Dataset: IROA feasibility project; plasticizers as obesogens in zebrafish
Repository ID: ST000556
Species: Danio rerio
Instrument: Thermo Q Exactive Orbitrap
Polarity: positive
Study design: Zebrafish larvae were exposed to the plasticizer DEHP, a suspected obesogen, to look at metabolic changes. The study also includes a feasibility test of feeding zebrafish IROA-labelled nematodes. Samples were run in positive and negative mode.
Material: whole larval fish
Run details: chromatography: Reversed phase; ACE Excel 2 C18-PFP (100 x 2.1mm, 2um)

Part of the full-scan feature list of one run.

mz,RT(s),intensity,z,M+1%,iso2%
529.249,653,6.2e4,1,25,-
501.245,653,5.6e4,1,14,-
223.169,653,4.5e4,-,-,-
118.566,653,4.0e4,-,-,-
169.063,653,2.5e5,2,20,-
276.118,653,2.1e5,1,13,-
199.108,653,1.9e5,1,10,-
215.578,653,1.6e5,2,21,-
106.041,653,1.4e5,-,-,-
127.571,653,9.4e4,-,-,-
352.154,653,8.4e4,1,22,-
136.062,654,1.9e5,-,-,-
334.185,654,8.1e4,1,22,-
296.091,654,5.9e4,-,-,-
128.552,654,5.0e4,-,-,-
329.137,654,4.5e4,-,-,-
185.153,654,6.8e4,-,-,-
467.093,654,6.4e4,1,19,-
73.532,654,6.4e4,-,-,-
362.217,654,4.4e4,-,-,-
369.189,654,1.1e5,-,-,-
141.072,654,3.8e4,-,-,-
89.507,655,1.5e5,-,-,-
171.138,655,4.6e4,-,-,-
82.019,656,3.6e4,-,-,-
261.109,656,1.8e5,1,15,-
163.075,656,6.1e4,-,-,-
239.127,656,5.4e4,-,-,-
70.514,656,3.6e4,-,-,-
83.517,657,6.8e4,-,-,-
89.507,658,1.5e5,-,-,-
163.111,658,7.4e4,-,-,-
353.228,658,3.1e5,1,19,-
313.236,658,2.5e5,1,19,-
268.225,658,2.3e5,1,14,-
226.127,658,1.8e5,2,23,-
102.062,658,7.6e4,-,-,-
185.153,658,7.0e4,1,16,-
207.136,658,5.5e4,-,-,-
348.275,658,5.2e4,1,19,-
293.136,658,5.0e4,-,-,-
167.143,658,3.7e4,-,-,-
237.185,658,3.6e4,-,-,-
387.274,659,5.4e4,-,-,-
309.166,659,4.5e4,-,-,-
366.283,659,9.8e4,1,22,-
165.113,659,6.0e4,-,-,-
349.257,659,4.7e4,-,-,-
125.096,659,3.8e4,-,-,-
385.183,660,1.2e5,1,18,-
371.239,660,6.3e4,1,22,-
90.507,660,6.2e4,-,-,-
221.073,660,3.7e4,-,-,-
213.148,660,7.7e4,1,16,-
166.112,660,4.7e4,-,-,-
231.158,661,1.5e5,1,13,-
176.083,661,5.8e4,2,20,-
343.114,661,3.7e4,-,-,-
89.507,661,1.4e5,-,-,-
102.006,661,9.0e4,-,-,-
327.141,661,2.4e5,1,15,-
253.104,661,4.1e4,-,-,-
90.503,662,5.9e4,-,-,-
367.172,662,4.0e4,-,-,-
200.073,662,3.7e4,-,-,-
369.189,662,5.2e4,-,-,-
89.507,662,1.4e5,-,-,-
90.549,662,6.3e4,-,-,-
83.517,663,6.2e4,-,-,-
239.127,664,1.1e5,1,16,-
163.075,664,6.7e4,-,-,-
341.157,664,5.7e4,1,17,-
111.522,664,5.8e4,-,-,-
195.065,664,3.8e4,-,-,-
163.039,665,7.7e4,-,-,-
406.286,665,4.7e4,-,-,-
295.227,665,2.5e5,1,22,-
385.182,665,1.5e5,1,20,-
428.269,665,7.9e4,-,-,-
322.186,665,7.4e4,-,-,-
348.274,665,6.2e4,1,23,-
343.114,665,4.7e4,-,-,-
205.614,665,3.0e5,2,20,-
313.236,665,2.9e5,1,22,-
226.127,665,1.5e5,2,27,-
284.961,665,8.5e4,-,-,-
185.115,665,8.3e4,-,-,-
222.119,665,7.2e4,-,-,-
82.022,665,1.3e5,-,-,-
286.958,665,8.2e4,-,-,-
211.133,665,3.8e4,-,-,-
405.286,666,1.8e5,-,-,-
243.158,666,3.7e4,-,-,-
192.138,666,1.3e5,-,-,-
387.274,666,5.4e4,1,26,-
177.164,667,1.6e5,1,15,-
90.506,667,5.5e4,-,-,-
343.187,667,5.3e4,-,-,-
195.174,667,2.9e5,1,15,-
235.166,667,2.1e5,1,15,-
213.184,667,4.3e4,-,-,-
293.171,667,9.5e4,1,20,-
199.169,667,8.3e4,1,15,-
102.062,667,7.6e4,-,-,-
616.460,667,7.1e4,1,39,-
253.142,667,3.6e4,-,-,-
82.022,668,1.3e5,-,-,-
181.086,668,8.3e4,-,-,-
151.148,668,8.2e4,-,-,-
169.159,668,7.0e4,-,-,-
215.164,668,6.7e4,-,-,-
73.532,668,6.4e4,-,-,-
237.145,668,6.0e4,-,-,-
90.521,668,5.4e4,-,-,-
197.153,668,4.9e4,-,-,-
271.190,668,4.5e4,-,-,-
83.517,668,5.6e4,-,-,-
89.507,668,1.3e5,-,-,-
253.081,669,8.0e4,-,-,-
311.146,669,1.0e5,1,15,-
209.092,669,4.6e4,-,-,-
181.041,670,2.2e5,2,22,-
82.022,670,1.4e5,-,-,-
160.527,670,8.7e4,2,15,-
224.063,670,7.2e4,-,-,-
225.060,670,4.0e4,-,-,-
90.506,670,5.8e4,-,-,-
169.533,670,8.3e4,2,23,-
102.007,670,8.2e4,-,-,-
171.138,671,8.2e4,-,-,-
157.122,671,5.8e4,-,-,-
95.061,671,4.1e4,-,-,-
318.130,671,2.8e5,1,14,-
89.507,671,1.4e5,-,-,-
178.035,671,1.1e5,-,-,-
312.142,671,7.0e4,-,-,-
179.070,671,5.5e4,-,-,-
136.076,671,4.8e4,-,-,-
180.547,671,4.2e4,-,-,-
116.034,671,3.7e4,-,-,-
149.521,671,5.3e4,-,-,-
240.086,671,3.6e4,-,-,-
160.034,672,5.7e4,-,-,-
271.191,672,4.6e4,-,-,-
293.171,672,1.2e5,1,18,-
369.189,672,9.4e4,1,21,-
341.157,672,6.8e4,1,20,-
89.507,672,1.3e5,-,-,-
123.049,672,1.1e5,-,-,-
82.022,673,1.5e5,-,-,-
90.549,674,5.8e4,-,-,-
301.200,674,4.6e4,-,-,-
155.106,674,1.3e5,1,11,-
216.231,674,4.0e4,-,-,-
183.138,675,3.9e4,-,-,-
168.086,676,6.5e4,2,20,-
215.163,677,3.1e5,1,13,-
237.145,677,3.0e5,1,16,-
197.153,677,1.4e5,1,14,-
90.506,677,6.1e4,-,-,-
195.174,678,4.1e4,-,-,-
102.007,678,7.3e4,-,-,-
178.035,678,9.0e4,-,-,-
312.141,678,5.2e4,-,-,-
94.065,678,4.3e4,-,-,-
244.226,678,4.0e4,-,-,-
166.097,679,2.2e5,-,-,-
201.112,679,5.6e4,-,-,-
149.521,679,4.7e4,-,-,-
268.187,679,6.1e4,-,-,-
102.008,679,6.7e4,-,-,-
89.507,680,1.2e5,-,-,-
89.507,681,1.2e5,-,-,-
102.061,681,8.1e4,-,-,-
90.549,681,5.5e4,-,-,-
307.150,681,3.8e4,-,-,-
90.507,681,6.3e4,-,-,-
102.006,682,7.9e4,-,-,-
281.171,682,6.6e4,1,17,-
266.151,682,8.4e4,-,-,-
169.122,682,7.6e4,1,14,-
83.517,682,4.8e4,-,-,-
90.506,683,5.2e4,-,-,-
331.248,684,6.2e4,1,22,-
90.507,684,4.8e4,-,-,-
73.532,684,5.5e4,-,-,-
215.163,684,5.4e4,-,-,-
163.093,684,4.0e4,-,-,-
205.179,685,9.4e4,-,-,-
77.038,685,6.6e4,-,-,-
273.252,685,6.4e4,-,-,-
369.189,685,6.3e4,1,33,-
353.229,685,6.2e4,-,-,-
225.195,685,2.3e5,1,14,-
211.169,685,5.2e4,-,-,-
345.112,685,1.4e5,-,-,-
311.196,685,5.9e4,-,-,-
223.096,686,2.4e5,1,12,-
181.122,686,9.9e4,-,-,-
167.537,686,7.5e4,-,-,-
156.070,686,7.4e4,-,-,-
245.059,686,5.9e4,-,-,-
363.121,686,4.9e4,-,-,-
369.111,686,4.8e4,-,-,-
135.558,686,4.7e4,-,-,-
881.315,686,4.7e4,-,-,-
297.181,686,4.4e4,-,-,-
137.039,686,3.7e4,-,-,-
152.552,686,2.8e5,2,16,-
333.582,686,2.3e5,2,32,-
597.216,686,2.2e5,1,29,-
569.218,686,1.5e5,1,29,-
186.054,686,1.2e5,-,-,-
862.347,686,7.1e4,-,-,-
166.312,686,6.6e4,-,-,-
856.324,686,6.6e4,-,-,-
878.308,686,6.3e4,1,50,-
413.101,686,6.0e4,-,-,-
304.094,686,5.8e4,-,-,-
157.553,686,5.1e4,-,-,-
172.045,686,4.7e4,-,-,-
160.539,686,4.4e4,-,-,-
307.059,686,4.2e4,-,-,-
261.031,686,4.1e4,-,-,-
591.197,686,4.0e4,-,-,-
185.060,686,2.4e5,-,-,-
107.049,686,2.3e5,-,-,-
192.065,686,1.9e5,-,-,-
190.086,686,1.9e5,-,-,-
77.038,686,1.9e5,1,8,-
144.048,686,1.8e5,-,-,-
289.049,686,1.7e5,1,10,-
91.053,686,1.6e5,-,-,-
249.563,686,1.6e5,-,-,-
834.347,686,1.2e5,1,63,-
361.613,686,1.2e5,2,32,-
151.533,686,9.9e4,-,-,-
257.081,686,9.9e4,-,-,-
79.054,686,9.2e4,-,-,-
330.076,686,9.1e4,1,13,-
386.138,686,9.0e4,-,-,-
884.329,686,8.0e4,1,64,-
104.062,686,7.3e4,-,-,-
98.096,686,6.8e4,-,-,-
550.241,686,6.0e4,2,67,-
738.263,686,5.5e4,-,-,-
469.162,686,5.0e4,-,-,-
114.017,686,4.8e4,-,-,-
346.113,686,3.6e4,-,-,-
134.541,686,3.6e4,-,-,-
144.563,686,2.6e5,-,-,-
232.058,686,2.0e5,1,10,-
148.076,686,1.5e5,-,-,-
89.507,686,1.3e5,-,-,-
133.520,686,1.1e5,-,-,-
124.515,686,1.1e5,-,-,-
165.863,686,8.6e4,-,-,-
389.645,686,7.8e4,2,58,-
227.566,686,7.1e4,-,-,-
121.077,686,6.9e4,-,-,-
156.030,686,5.7e4,-,-,-
147.025,686,5.3e4,-,-,-
417.678,686,4.6e4,-,-,-
123.033,686,1.9e5,-,-,-
141.044,686,1.6e5,-,-,-
205.573,686,6.2e4,-,-,-
84.057,686,5.8e4,-,-,-
132.540,686,4.9e4,-,-,-
171.138,687,1.1e5,-,-,-
142.525,687,7.7e4,-,-,-
79.054,687,5.8e4,-,-,-
83.517,687,5.5e4,-,-,-
153.054,687,5.2e4,-,-,-
409.151,687,4.4e4,-,-,-
147.063,687,4.0e4,-,-,-
873.354,687,4.5e4,-,-,-
127.075,687,4.0e4,-,-,-
614.245,687,2.0e5,1,36,-
204.566,687,8.4e4,-,-,-
636.223,687,5.3e4,-,-,-
248.555,687,2.4e5,-,-,-
226.559,687,2.3e5,2,27,-
118.065,687,1.9e5,-,-,-
317.195,687,6.8e4,-,-,-
608.224,687,5.7e4,-,-,-
153.127,687,3.8e4,-,-,-
299.185,687,4.6e4,-,-,-
144.081,688,1.2e5,-,-,-
271.068,688,9.1e4,-,-,-
339.176,688,7.7e4,-,-,-
108.536,688,7.1e4,-,-,-
143.072,688,6.2e4,-,-,-
609.293,688,4.5e4,-,-,-
83.517,688,4.4e4,-,-,-
178.099,688,3.7e4,-,-,-
631.276,688,2.7e5,1,40,5
132.081,688,2.5e5,1,13,-
187.087,688,2.2e5,-,-,-
653.256,688,1.6e5,1,38,-
117.057,688,1.4e5,-,-,-
203.081,688,9.8e4,-,-,-
171.038,688,9.2e4,-,-,-
150.525,688,8.6e4,-,-,-
349.112,688,7.6e4,-,-,-
90.507,688,5.8e4,-,-,-
83.080,688,4.4e4,-,-,-
261.159,688,4.4e4,-,-,-
476.193,688,4.2e4,-,-,-
103.050,688,3.9e4,-,-,-
153.026,688,3.8e4,-,-,-
115.054,688,3.6e4,-,-,-
111.541,688,3.0e5,-,-,-
246.065,688,2.3e5,2,21,-
142.539,688,2.1e5,-,-,-
343.106,688,1.7e5,1,25,-
147.068,688,1.2e5,-,-,-
304.141,688,8.2e4,-,-,-
170.060,688,6.8e4,-,-,-
224.070,688,6.5e4,-,-,-
647.241,688,5.5e4,1,55,-
74.024,688,5.2e4,-,-,-
163.544,688,5.2e4,-,-,-
261.087,688,5.0e4,-,-,-
102.008,688,4.0e4,-,-,-
311.182,688,4.0e4,-,-,-
144.020,688,3.9e4,-,-,-
143.040,688,3.7e4,-,-,-
369.086,688,3.7e4,-,-,-
336.192,688,2.3e5,1,21,-
88.023,688,2.3e5,-,-,-
328.060,688,2.0e5,1,16,-
268.060,688,1.9e5,2,23,-
183.566,688,5.0e4,-,-,-
384.123,688,1.2e5,1,18,-
113.036,688,9.2e4,-,-,-
185.627,688,5.2e4,-,-,-
389.102,688,4.8e4,-,-,-
154.539,688,4.7e4,-,-,-
156.545,688,3.6e4,-,-,-
97.076,689,7.2e4,-,-,-
674.506,689,4.7e4,-,-,-
273.253,689,3.7e4,-,-,-
73.532,689,5.0e4,-,-,-
99.014,689,4.6e4,-,-,-
369.188,689,4.4e4,-,-,-
424.327,690,1.6e5,1,24,-
102.006,690,7.3e4,-,-,-
429.282,690,5.7e4,-,-,-
407.299,690,4.9e4,1,31,-
98.014,691,6.8e4,-,-,-
143.997,692,2.5e5,-,-,-
245.174,692,1.5e5,1,12,-
227.163,692,6.2e4,-,-,-
251.127,692,5.5e4,-,-,-
255.156,692,4.3e4,-,-,-
183.091,692,4.2e4,-,-,-
114.017,692,3.8e4,-,-,-
195.137,693,6.8e4,-,-,-
213.148,693,4.2e4,-,-,-
151.075,693,1.7e5,1,11,-
172.169,693,4.3e4,-,-,-
111.522,693,6.2e4,-,-,-
230.247,693,4.3e4,-,-,-
152.947,694,4.1e4,-,-,-
109.042,694,3.7e4,-,-,-
89.507,694,1.1e5,-,-,-
186.019,694,4.8e4,-,-,-
193.974,694,4.2e4,-,-,-
169.159,694,8.2e4,1,13,-
343.295,694,8.0e4,1,18,-
90.507,694,5.1e4,-,-,-
73.532,694,5.0e4,-,-,-
102.062,695,6.5e4,-,-,-
289.176,695,3.6e4,-,-,-
376.201,695,3.0e5,1,25,5
229.143,695,6.8e4,-,-,-
131.534,695,6.6e4,-,-,-
148.977,695,3.9e4,-,-,-
90.506,696,4.3e4,-,-,-
293.109,696,4.9e4,1,20,-
73.532,697,5.3e4,-,-,-
272.221,697,4.5e4,-,-,-
83.517,697,4.7e4,-,-,-
137.132,698,1.4e5,1,13,-
73.532,698,4.9e4,-,-,-
90.507,698,4.9e4,-,-,-
123.049,698,1.0e5,-,-,-
289.237,699,6.2e4,-,-,-
73.065,699,4.8e4,-,-,-
89.507,699,1.0e5,-,-,-
145.122,699,6.8e4,-,-,-
102.008,699,6.3e4,-,-,-
169.122,699,5.1e4,-,-,-
90.548,700,4.8e4,-,-,-
348.274,700,3.6e4,-,-,-
272.185,700,4.6e4,-,-,-
255.158,700,1.2e5,1,16,-
313.236,700,2.9e5,1,20,-
205.614,700,2.5e5,2,24,-
185.114,700,7.2e4,-,-,-
